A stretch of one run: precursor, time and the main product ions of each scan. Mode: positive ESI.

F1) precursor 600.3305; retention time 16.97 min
strong (>30%): 600.330 570.332 540.333 571.334 296.119
medium (5-30%): 297.126 541.337 373.215 260.083 355.203 285.138 242.072 284.132 212.200

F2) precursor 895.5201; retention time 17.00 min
strong (>30%): 895.519
medium (5-30%): 337.119 336.113 338.126 250.178 368.125 265.189 234.184 893.526 178.120 256.060 248.161 232.166 238.050

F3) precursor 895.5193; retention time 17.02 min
strong (>30%): 895.514
medium (5-30%): 336.111 337.118 338.125 265.189 893.521 250.177 368.125 234.182 248.162 256.060 892.524 238.050 369.133

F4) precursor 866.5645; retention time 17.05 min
strong (>30%): 866.561
medium (5-30%): 356.173 680.425 596.334 425.231 326.177 611.368 283.121 212.200 681.428
weak (<5%): 793.510 443.242 594.351 234.182

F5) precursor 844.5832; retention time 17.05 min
strong (>30%): 571.374 316.181
medium (5-30%): 334.192 572.378 212.201 317.184 403.249 385.237
weak (<5%): 573.379 360.181 335.194 290.192 543.341 272.180

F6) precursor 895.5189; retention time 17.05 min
strong (>30%): 895.515
medium (5-30%): 337.117 336.110 250.178 893.521 265.189 234.184 892.522 338.125 368.124 623.317 248.163 256.061
weak (<5%): 352.129

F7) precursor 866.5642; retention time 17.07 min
strong (>30%): 866.563
medium (5-30%): 356.173 596.336 680.424 611.369 212.202 425.234 326.174 406.262 443.242 681.427 597.340 793.512 283.120

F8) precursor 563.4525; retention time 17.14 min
strong (>30%): 293.220
medium (5-30%): 294.223 164.105 220.167 95.034
weak (<5%): 248.199 207.159 178.120 95.086 206.152 234.183

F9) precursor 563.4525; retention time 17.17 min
strong (>30%): 293.219
medium (5-30%): 294.223 220.166 164.104
weak (<5%): 95.034 95.085 81.070 248.198 234.181

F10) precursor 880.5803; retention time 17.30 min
strong (>30%): 880.577
medium (5-30%): 356.174 694.442 370.188 283.120 326.176 439.246 625.382 695.445 425.231 212.202
weak (<5%): 807.524

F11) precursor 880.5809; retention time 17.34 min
strong (>30%): 880.577
medium (5-30%): 356.172 694.441 625.383 370.189 326.176 283.120 425.231 439.245 457.257
weak (<5%): 807.526 695.445 443.241 212.200

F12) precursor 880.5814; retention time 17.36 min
strong (>30%): 880.578
medium (5-30%): 356.175 694.442 370.190 625.384 283.121 326.176 695.445
weak (<5%): 439.248 425.234 807.525 611.368 212.201 457.256

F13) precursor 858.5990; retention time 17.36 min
strong (>30%): 316.182 585.392 330.197 571.374 334.193
medium (5-30%): 586.395 212.201 348.208 317.186 572.380 226.217 417.267 331.200 272.179

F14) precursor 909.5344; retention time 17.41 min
strong (>30%): 909.533
medium (5-30%): 337.119 368.124 336.113 338.127 907.540 250.178 265.190 178.120 256.061

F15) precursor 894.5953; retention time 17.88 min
strong (>30%): 894.596
medium (5-30%): 356.174 384.206 708.459 425.233 639.399 326.176 821.544 680.427
weak (<5%): 283.121 443.242 611.371 212.202 453.262

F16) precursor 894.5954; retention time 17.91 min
strong (>30%): 894.594
medium (5-30%): 356.174 708.457 384.206 425.231 639.401 326.177 680.427 821.542
weak (<5%): 611.370 283.120 443.242 709.463 357.178

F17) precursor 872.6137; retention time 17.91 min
strong (>30%): 316.181 599.407 571.376 344.213
medium (5-30%): 600.411 334.192 212.201 317.185 572.379 362.223 240.233 345.216 385.239 403.250

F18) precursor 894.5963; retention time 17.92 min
strong (>30%): 894.594
medium (5-30%): 356.174 708.457 639.400 425.233 384.205 680.427 326.176 821.541 283.121
weak (<5%): 709.463 611.368 443.243 453.263

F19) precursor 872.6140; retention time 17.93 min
strong (>30%): 316.181 599.407 571.375 344.213
medium (5-30%): 600.410 334.192 317.185 572.379 212.201 362.223 240.233 385.239 345.215 403.250

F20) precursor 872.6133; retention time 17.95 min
strong (>30%): 316.182 599.407 571.377 344.213
medium (5-30%): 600.411 334.192 317.185 212.201 572.381 362.224 240.233 345.217 385.240 403.251

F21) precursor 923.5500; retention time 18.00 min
strong (>30%): 923.548
medium (5-30%): 337.117 336.111 338.126 921.550 368.124 265.189 364.142 234.183 250.178 365.149
weak (<5%): 248.162 355.128 238.050

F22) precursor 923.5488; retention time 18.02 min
strong (>30%): 923.547
medium (5-30%): 337.118 336.110 338.125 921.554 250.177 265.189 368.124 234.181 365.149 248.163 364.143
weak (<5%): 366.108 237.042

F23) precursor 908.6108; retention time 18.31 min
strong (>30%): 908.608
medium (5-30%): 356.174 722.472 384.206 370.191 835.560
weak (<5%): 694.445 326.176 439.247 283.123 625.381 639.398

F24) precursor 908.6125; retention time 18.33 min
strong (>30%): 908.608
medium (5-30%): 356.173 370.191 722.470
weak (<5%): 723.475 384.206 439.246

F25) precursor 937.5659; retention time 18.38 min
strong (>30%): 937.563
medium (5-30%): 351.134 336.113 350.130 337.120 364.140 352.141 935.570
weak (<5%): 238.048

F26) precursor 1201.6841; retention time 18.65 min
strong (>30%): 1201.683 1015.545 1199.668
medium (5-30%): 1016.550 1017.550 829.408 1128.633 1013.529 1018.553 1129.632 1014.532

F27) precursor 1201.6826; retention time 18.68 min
strong (>30%): 1201.683 1015.545
medium (5-30%): 1016.551 1017.548 1199.666 829.410 1128.630 830.411 1129.629
weak (<5%): 1018.555

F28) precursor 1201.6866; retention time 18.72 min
strong (>30%): 1201.683 1015.549
medium (5-30%): 1016.550 1017.553 829.412 1128.635 830.413 1130.632 1129.633 760.353
weak (<5%): 1018.549 831.414 942.493 1019.547

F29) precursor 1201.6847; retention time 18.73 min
strong (>30%): 1201.682 1015.545
medium (5-30%): 1016.548 1017.548 829.409 1128.630 830.413 1130.629 1129.633 1018.545
weak (<5%): 942.495 760.349 831.410 487.146

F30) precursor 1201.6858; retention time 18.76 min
strong (>30%): 1201.682 1015.544
medium (5-30%): 1016.548 1017.546 829.410 1128.630 830.411 1018.550 1129.634 760.351 831.408 1130.633
weak (<5%): 942.495 1019.551

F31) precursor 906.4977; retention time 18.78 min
strong (>30%): 906.495 504.224 534.222 876.499
medium (5-30%): 877.497 505.228 535.223 878.498 536.223 506.227 435.167 574.303 690.359 642.352

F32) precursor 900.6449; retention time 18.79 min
strong (>30%): 599.407 344.212 316.181 627.439 600.409
medium (5-30%): 362.223 240.232 628.442 345.216 334.192 212.202 413.269 317.185 363.227

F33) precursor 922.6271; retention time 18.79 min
strong (>30%): 922.624
medium (5-30%): 384.205 708.456 639.399 356.173 453.262 849.574
weak (<5%): 736.489 471.273 311.153 354.208 667.429 709.461 385.206

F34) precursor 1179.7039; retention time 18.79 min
strong (>30%): 906.495 907.499 908.497 690.361
medium (5-30%): 691.365 692.364 909.500 604.300 534.224 910.500 876.499 720.358 721.362
weak (<5%): 605.302

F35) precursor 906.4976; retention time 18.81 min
strong (>30%): 906.496 504.224 534.223 876.497
medium (5-30%): 877.499 505.227 535.226 878.501 536.224 506.225 574.300 435.168 690.362 642.353

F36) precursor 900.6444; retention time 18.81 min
strong (>30%): 599.407 344.212 316.181 627.437 600.410
medium (5-30%): 362.224 240.233 334.192 345.216 628.442 317.184 431.282 212.201 413.272

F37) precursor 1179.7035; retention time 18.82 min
strong (>30%): 906.496 907.499 908.497 690.362
medium (5-30%): 691.363 692.362 909.502 534.222 604.300 720.359 876.497 910.498
weak (<5%): 605.303 606.305

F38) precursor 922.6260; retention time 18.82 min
strong (>30%): 922.626
medium (5-30%): 384.204 356.174 708.459 639.397 453.263 849.573
weak (<5%): 354.206 736.489 240.231 709.460 471.274 311.153 326.178

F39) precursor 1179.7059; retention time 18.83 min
strong (>30%): 906.496 907.498 908.498 690.361
medium (5-30%): 691.365 692.363 909.500 534.223 604.302 720.359 876.496 910.496 605.302
weak (<5%): 642.354

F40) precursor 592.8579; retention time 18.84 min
strong (>30%): 244.215 157.146
medium (5-30%): 245.218 227.212 274.213 86.060 506.227
weak (<5%): 158.151 504.225 505.227 127.112 128.107 508.228 114.091

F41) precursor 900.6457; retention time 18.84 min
strong (>30%): 599.407 344.213 316.181 627.438 600.412 362.224
medium (5-30%): 628.442 334.193 240.233 345.216 317.185 571.377 212.201 363.226

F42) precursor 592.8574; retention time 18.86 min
strong (>30%): 244.215 157.146
medium (5-30%): 245.218 227.212 274.214 86.060 505.228
weak (<5%): 114.092 100.076 158.150 504.226 506.226 508.227 189.137

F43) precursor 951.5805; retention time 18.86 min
strong (>30%): 951.578
medium (5-30%): 365.151 364.142 262.214 366.156 949.581 396.156 278.209 276.193
weak (<5%): 260.201 336.112 337.118 651.354 264.066

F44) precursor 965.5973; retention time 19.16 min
strong (>30%): 965.595
medium (5-30%): 365.149 364.141 366.155 350.130 278.208 351.137 276.193
weak (<5%): 293.220

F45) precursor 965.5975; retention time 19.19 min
strong (>30%): 965.597
medium (5-30%): 365.148 364.141 350.131 366.160 293.222 278.210 276.193
weak (<5%): 248.200 206.152 665.364 264.194

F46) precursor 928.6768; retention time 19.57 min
strong (>30%): 627.438 344.212 628.441
medium (5-30%): 362.224 345.215 240.232 431.282 413.270 629.441 363.227
weak (<5%): 241.236 388.215

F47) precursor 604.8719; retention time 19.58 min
strong (>30%): 244.215 272.246 157.146
medium (5-30%): 227.213 245.218 185.177 274.214 86.060 273.249 504.224 255.243 73.052
weak (<5%): 114.091 128.107

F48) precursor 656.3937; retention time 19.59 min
strong (>30%): 656.391 626.393 596.395 325.156
medium (5-30%): 627.396 324.148 357.147 327.173 270.102 597.398 295.158 313.168 240.232 429.277

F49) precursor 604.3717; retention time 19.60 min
strong (>30%): 244.214 272.246 157.146
medium (5-30%): 227.212 245.218 274.212 185.177 86.060 504.226 73.052
weak (<5%): 273.248 255.244 534.223 114.091

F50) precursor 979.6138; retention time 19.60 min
strong (>30%): 979.610
medium (5-30%): 365.150 364.141 366.156 278.209 262.214 396.155 276.194 394.138 293.221 679.382
weak (<5%): 260.199 977.616 284.091

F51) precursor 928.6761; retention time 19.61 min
strong (>30%): 627.437 344.212 628.440
medium (5-30%): 362.224 240.233 345.216 431.280 629.446
weak (<5%): 599.407 413.272 316.182 363.227 372.244

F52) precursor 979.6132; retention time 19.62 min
strong (>30%): 979.610
medium (5-30%): 364.143 365.150 366.156 278.210 276.194 293.220 396.156 262.215 350.137 260.198 322.210 679.382 284.092

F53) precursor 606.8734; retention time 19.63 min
strong (>30%): 244.214 157.146 272.246
medium (5-30%): 245.217 227.211 274.212 185.177 86.060 273.249 158.151 73.052 255.243 504.226
weak (<5%): 114.090

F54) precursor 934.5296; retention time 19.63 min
strong (>30%): 934.527 534.223 904.529
medium (5-30%): 504.224 905.533 906.530 562.254 535.225 505.228 536.225 532.257 533.256 602.333 506.227

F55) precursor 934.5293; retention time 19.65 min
strong (>30%): 934.528 904.531 534.223
medium (5-30%): 504.224 905.532 906.533 535.225 505.227 562.253 532.255 536.223 718.392 533.264 506.227

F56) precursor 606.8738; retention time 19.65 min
strong (>30%): 244.215 157.146 272.246
medium (5-30%): 245.218 227.212 185.177 274.213 273.249 86.060
weak (<5%): 255.244 504.225 158.150 73.052 127.112

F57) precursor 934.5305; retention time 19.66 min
strong (>30%): 934.528 534.223
medium (5-30%): 904.529 504.225 905.531 535.224 906.534 532.258 562.255 505.226 536.227 435.168 718.392 506.227

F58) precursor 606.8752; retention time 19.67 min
strong (>30%): 244.215 157.146 272.247
medium (5-30%): 245.218 227.212 86.060 185.178 274.214 273.249 73.052
weak (<5%): 212.200 100.076 255.243 114.091

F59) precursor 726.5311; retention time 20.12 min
strong (>30%): 119.085 726.528
medium (5-30%): 120.089 681.471 129.053
weak (<5%): 91.054 111.044 135.081 682.477 120.966 133.064

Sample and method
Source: Burkholderia
Instrument: impact
Sample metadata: medium: LB; strain: Burkholderia cenocepacia K56-2; genotype: wild type; extract: solid-phase extraction
Data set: Burkholderia trimethoprim LB
Keywords: Burkholderia, Trimethoprim
Accession: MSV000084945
